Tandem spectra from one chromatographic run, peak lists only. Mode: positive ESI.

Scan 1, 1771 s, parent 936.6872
(415.304,1000), (416.309,292), (397.294,176), (327.285,96), (741.575,86), (345.295,56), (577.344,53), (742.594,51), (398.305,42), (109.033,36), (417.316,36), (127.035,33), (123.108,31), (97.027,29), (109.099,29), (328.294,28), (271.265,25), (741.786,23), (613.420,23), (392.274,22), (110.023,20), (427.348,19), (580.533,19), (920.634,19), (921.660,19), (380.294,18), (398.038,18), (760.622,18)

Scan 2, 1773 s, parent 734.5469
(734.541,1000), (525.378,251), (717.512,166), (718.523,119), (732.825,84), (291.232,81), (399.233,61), (732.521,56), (583.421,47), (121.062,44), (526.383,41), (719.524,41), (379.281,34), (731.481,34), (107.081,32), (381.220,32), (335.241,32), (543.386,29), (349.277,26), (305.239,25), (584.420,24), (467.339,24), (419.305,20), (313.209,19), (400.250,19), (417.240,19), (437.321,19), (317.244,19)

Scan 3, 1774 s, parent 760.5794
(760.570,1000), (547.328,407), (548.335,125), (133.082,70), (413.182,56), (371.251,50), (373.189,48), (397.263,45), (758.577,42), (743.543,35), (311.298,33), (313.209,30), (454.200,28), (309.188,27), (601.438,26), (273.023,25), (744.571,25), (459.295,25), (529.371,25), (381.200,24), (757.559,21), (745.542,20), (372.259,19), (758.375,19), (349.250,19), (108.043,18), (647.407,18), (714.526,18)

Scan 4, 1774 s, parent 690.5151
(690.511,1000), (673.486,278), (355.212,158), (674.480,152), (481.346,151), (539.398,117), (688.521,111), (301.137,99), (337.194,92), (291.233,90), (305.250,85), (307.256,85), (335.253,74), (413.208,57), (313.216,55), (331.261,52), (540.404,52), (273.232,51), (381.222,51), (597.432,50), (273.020,49), (675.505,40), (293.179,38), (133.079,37), (323.181,36), (101.056,36), (115.071,36), (482.349,35)

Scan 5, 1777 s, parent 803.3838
(413.184,1000), (414.188,494), (454.208,173), (455.218,89), (273.030,68), (415.188,60), (274.031,14), (617.547,14), (315.053,10), (591.362,10)

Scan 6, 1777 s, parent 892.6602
(387.271,1000), (369.275,214), (330.308,103), (699.512,100), (370.269,99), (127.038,88), (388.265,82), (504.368,75), (822.523,71), (299.212,66), (509.311,62), (487.308,60), (549.310,60), (759.151,60), (133.083,58), (426.367,58), (383.266,57), (425.189,57), (579.400,57), (130.036,56), (399.706,55), (460.219,55), (506.405,53), (109.115,52), (278.093,52), (682.408,52), (785.396,52), (848.585,52)

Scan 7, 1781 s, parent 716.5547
(716.549,1000), (503.305,606), (504.307,174), (699.539,76), (133.085,46), (714.514,42), (328.309,40), (700.536,37), (316.114,34), (505.303,29), (325.261,28), (291.233,27), (459.294,25), (713.461,23), (369.278,22), (485.279,22), (385.198,22), (329.169,21), (681.515,21), (371.227,20), (618.412,20), (524.453,20), (384.190,20), (283.178,19), (251.046,18), (284.271,18), (467.314,17), (698.534,17)

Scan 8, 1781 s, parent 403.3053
(109.101,1000), (171.134,961), (403.300,941), (366.314,863), (365.309,706), (295.219,676), (101.056,647), (277.214,647), (386.283,568), (123.107,549), (138.997,539), (357.313,520), (387.311,500), (95.080,480), (400.954,441), (363.305,412), (312.356,392), (344.332,382), (97.059,373), (275.136,363), (369.344,353), (401.257,333), (347.342,314), (374.230,275), (278.225,265), (293.101,265), (333.307,245), (348.037,245)

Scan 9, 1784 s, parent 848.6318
(848.632,1000), (832.600,696), (833.601,463), (461.371,285), (425.289,242), (459.358,199), (460.393,196), (444.148,189), (423.299,167), (286.287,160), (407.288,144), (357.251,139), (458.289,130), (845.028,126), (338.103,123), (347.220,123), (460.280,123), (254.138,119), (831.587,116), (329.291,114), (413.178,112), (302.175,110), (449.379,110), (815.403,110), (323.112,107), (776.506,107), (261.170,105), (462.412,105)

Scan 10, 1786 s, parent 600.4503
(566.416,1000), (291.224,625), (311.181,526), (117.088,498), (407.297,493), (349.258,364), (584.412,357), (598.568,310), (399.385,275), (585.443,253), (305.247,249), (293.170,236), (482.361,230), (465.349,221), (583.438,218), (292.206,212), (571.377,186), (540.410,177), (300.226,165), (123.077,156), (331.259,154), (483.358,143), (568.444,143), (598.446,143), (113.058,141), (441.288,141), (424.329,138), (394.324,132)

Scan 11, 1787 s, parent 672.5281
(672.525,1000), (459.281,994), (460.289,228), (655.507,77), (415.251,63), (461.285,61), (670.524,55), (283.255,54), (327.198,52), (371.230,50), (284.296,37), (309.195,32), (251.048,29), (291.230,28), (337.224,27), (133.082,25), (425.300,22), (441.275,21), (373.236,20), (333.247,19), (89.054,18), (292.716,17), (654.428,17), (656.494,17), (279.187,17), (416.269,17), (599.404,17), (330.210,16)

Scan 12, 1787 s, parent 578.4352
(291.220,1000), (349.256,866), (117.087,492), (407.299,393), (523.375,365), (425.291,296), (301.178,271), (115.068,268), (575.434,255), (576.606,243), (292.220,237), (563.371,234), (354.304,230), (521.276,227), (401.912,215), (511.503,203), (465.363,196), (540.413,193), (334.761,184), (424.322,184), (483.348,174), (101.055,171), (360.051,171), (386.297,171), (307.247,165), (468.327,162), (455.241,159), (367.259,153)

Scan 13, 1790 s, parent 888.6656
(501.352,1000), (502.362,266), (500.291,213), (501.099,132), (120.034,130), (872.624,127), (525.400,116), (265.141,113), (746.567,113), (101.051,111), (298.346,109), (284.725,107), (312.230,107), (357.257,107), (501.524,104), (283.241,102), (291.151,102), (397.198,102), (270.026,95), (430.297,95), (449.305,95), (328.754,90), (499.382,90), (410.378,88), (517.347,88), (391.297,86), (543.366,86), (755.471,86)

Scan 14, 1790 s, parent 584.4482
(371.225,1000), (566.416,520), (300.154,380), (567.411,344), (311.183,299), (101.055,288), (291.233,223), (556.434,171), (412.339,162), (251.049,141), (283.259,139), (119.052,136), (437.318,109), (349.260,101), (327.224,99), (372.232,94), (582.607,91), (368.387,83), (373.232,81), (115.074,80), (133.096,80), (568.441,77), (315.281,76), (425.345,70), (496.364,70), (146.075,69), (318.179,68), (409.317,68)

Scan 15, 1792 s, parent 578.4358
(117.089,1000), (291.214,819), (407.303,702), (465.347,580), (349.255,453), (367.260,312), (523.350,250), (292.215,221), (482.376,221), (115.072,215), (350.263,179), (524.376,157), (408.328,155), (576.526,155), (546.356,153), (309.217,149), (379.293,143), (505.297,135), (175.125,129), (458.283,125), (466.349,125), (311.303,123), (520.603,123), (130.154,121), (383.296,119), (270.700,111), (320.227,111), (575.486,111)

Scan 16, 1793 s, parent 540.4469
(538.589,1000), (327.203,525), (537.582,105), (538.390,42), (328.197,41), (267.153,38), (101.057,31), (292.047,29), (335.252,28), (298.340,27), (109.097,25), (291.239,25), (523.407,23), (301.273,22), (315.283,22), (271.254,21), (524.422,20), (536.583,20), (522.529,20), (268.282,19), (270.300,19), (283.253,19), (377.314,19), (119.086,18), (357.143,18), (373.107,17), (457.061,17), (347.280,16)

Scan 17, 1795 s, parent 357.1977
(321.286,1000), (355.139,667), (93.063,654), (355.302,602), (295.128,577), (134.107,551), (301.209,538), (112.065,525), (170.072,513), (121.108,487), (311.305,487), (110.092,474), (283.156,449), (107.077,436), (217.126,436), (275.181,436), (323.313,397), (328.315,346), (303.223,320), (316.294,269), (330.182,192), (330.935,179), (289.361,167), (338.118,167), (281.196,154), (331.349,154), (297.138,141)

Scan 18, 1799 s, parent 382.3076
(382.310,1000), (380.339,26), (300.226,24), (131.082,17), (117.079,17), (159.116,12), (105.039,11), (115.045,10), (118.069,10), (277.219,8), (99.083,7), (100.079,7), (301.231,7), (133.111,7), (137.125,7), (143.076,7), (149.019,7), (265.214,7), (309.210,7), (364.289,7), (322.224,6), (282.293,6), (95.008,6), (106.045,6), (236.295,6), (295.316,6), (97.099,5), (300.067,5)

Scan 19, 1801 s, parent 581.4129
(371.225,1000), (117.089,253), (291.213,173), (407.296,78), (349.262,52), (350.270,46), (465.339,44), (262.192,39), (367.272,38), (283.177,37), (309.228,37), (425.317,33), (567.440,32), (133.082,31), (95.084,30), (299.726,30), (466.341,30), (101.057,29), (115.071,28), (579.377,28), (357.140,27), (578.402,26), (487.331,25), (505.323,25), (273.182,25), (543.409,25), (282.281,22), (283.254,22)

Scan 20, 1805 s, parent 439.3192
(399.208,1000), (437.316,646), (357.143,491), (439.318,489), (353.247,184), (421.357,145), (400.201,137), (324.078,132), (398.171,117), (275.262,110), (401.211,92), (365.348,82), (404.304,78), (407.307,73), (405.321,72), (354.257,68), (135.109,67), (154.116,65), (403.323,63), (264.140,62), (313.165,62), (277.254,60), (110.107,58), (276.316,58), (395.246,58), (422.216,58), (358.162,54), (291.233,53)

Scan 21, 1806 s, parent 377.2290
(156.137,1000), (377.231,214), (157.141,153), (100.071,127), (375.273,87), (107.078,51), (105.080,38), (264.071,37), (359.292,36), (291.297,29), (337.249,28), (343.268,28), (111.076,27), (131.074,26), (363.314,26), (357.112,25), (104.062,23), (363.145,23), (101.000,22), (129.074,22), (257.125,22), (280.069,21), (335.252,21), (250.090,20), (267.182,20), (299.214,20), (362.311,20), (97.996,19)

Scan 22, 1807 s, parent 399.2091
(399.210,1000), (277.217,18), (357.144,17), (295.223,12), (365.317,7), (109.094,6), (397.303,5)

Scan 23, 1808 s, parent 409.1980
(251.046,1000), (252.050,101), (292.068,69), (95.050,55), (391.197,55), (156.142,46), (153.074,45), (391.342,42), (96.045,41), (361.315,36), (103.072,34), (375.329,30), (367.236,29), (107.071,28), (284.300,26), (251.212,25), (407.313,25), (105.048,22), (129.011,22), (271.284,22), (373.304,21), (147.159,20), (355.258,20), (365.184,20), (233.036,19), (390.298,19), (393.357,19), (90.056,19)

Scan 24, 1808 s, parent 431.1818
(431.184,1000), (367.224,45), (277.207,43), (365.303,33), (429.311,28), (107.038,26), (368.243,25), (295.244,22), (416.268,21), (415.251,20), (111.076,19), (109.101,18), (364.321,18), (380.299,18), (391.208,17), (105.066,16), (315.151,16), (363.279,16), (373.125,16), (121.116,15), (276.037,15), (408.112,15), (348.190,15), (312.183,14), (314.167,14), (399.362,14), (135.103,14), (275.180,14)

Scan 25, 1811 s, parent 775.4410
(399.210,1000), (400.213,344), (605.559,192), (401.211,143), (341.334,65), (339.712,60), (270.699,56), (424.324,55), (263.194,52), (314.724,49), (292.710,48), (336.741,48), (271.174,44), (339.275,44), (316.123,43), (109.096,41), (350.283,41), (101.054,40), (337.255,39), (719.127,39), (721.489,39), (133.087,39), (276.170,39), (129.053,38), (425.287,38), (313.784,37), (760.490,37), (267.023,36)

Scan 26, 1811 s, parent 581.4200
(117.090,1000), (371.222,623), (407.303,501), (349.255,439), (465.335,428), (291.217,371), (408.304,327), (579.356,291), (425.312,276), (563.358,238), (399.337,228), (487.317,225), (524.393,204), (118.096,202), (350.260,182), (483.369,173), (389.264,166), (429.288,161), (523.370,160), (310.237,158), (506.341,152), (331.201,151), (447.300,145), (400.331,140), (367.272,137), (579.544,137), (505.327,134), (541.385,131)

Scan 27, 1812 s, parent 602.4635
(585.435,1000), (573.406,615), (602.468,587), (311.182,546), (305.246,479), (335.252,421), (451.337,361), (325.209,246), (586.448,241), (291.234,213), (345.272,191), (393.302,187), (452.345,167), (293.178,160), (121.066,158), (105.068,133), (307.252,133), (312.183,131), (571.392,129), (469.353,119), (119.087,118), (107.081,110), (133.092,106), (600.448,102), (117.086,100), (509.375,97), (287.236,97), (331.260,89)

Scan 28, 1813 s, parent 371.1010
(369.424,1000), (369.289,613), (311.301,296), (285.011,250), (335.289,232), (106.090,213), (355.068,207), (368.431,190), (356.275,156), (353.345,146), (324.326,135), (352.349,134), (312.301,125), (356.063,116), (286.012,104), (284.260,101), (338.301,85), (107.048,83), (353.247,82), (209.139,77), (109.096,74), (269.970,74), (336.292,74), (258.172,68), (354.316,65), (97.061,64), (339.319,62), (305.279,61)

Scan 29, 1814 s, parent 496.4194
(494.564,1000), (270.314,28), (283.175,21)

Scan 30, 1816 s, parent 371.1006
(369.423,1000), (369.279,400), (106.082,338), (311.286,215), (368.428,152), (336.275,124), (355.065,123), (103.080,118), (268.992,108), (356.277,104), (285.004,94), (353.329,94), (355.203,87), (118.049,81), (117.098,75), (324.318,70), (95.080,68), (369.089,68), (135.116,63), (335.288,63), (354.317,63), (338.301,61), (267.991,54), (81.084,53), (285.245,50), (105.075,47), (285.097,46), (322.095,46)

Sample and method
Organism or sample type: Bacteria (unidentified marine isolate)
Acquired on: micrOTOF-Q II
Medium: A1 liquid medium
Extract: ethyl acetate
Material: bacterial culture extract
Method: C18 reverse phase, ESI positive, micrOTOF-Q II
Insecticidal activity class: C
Project: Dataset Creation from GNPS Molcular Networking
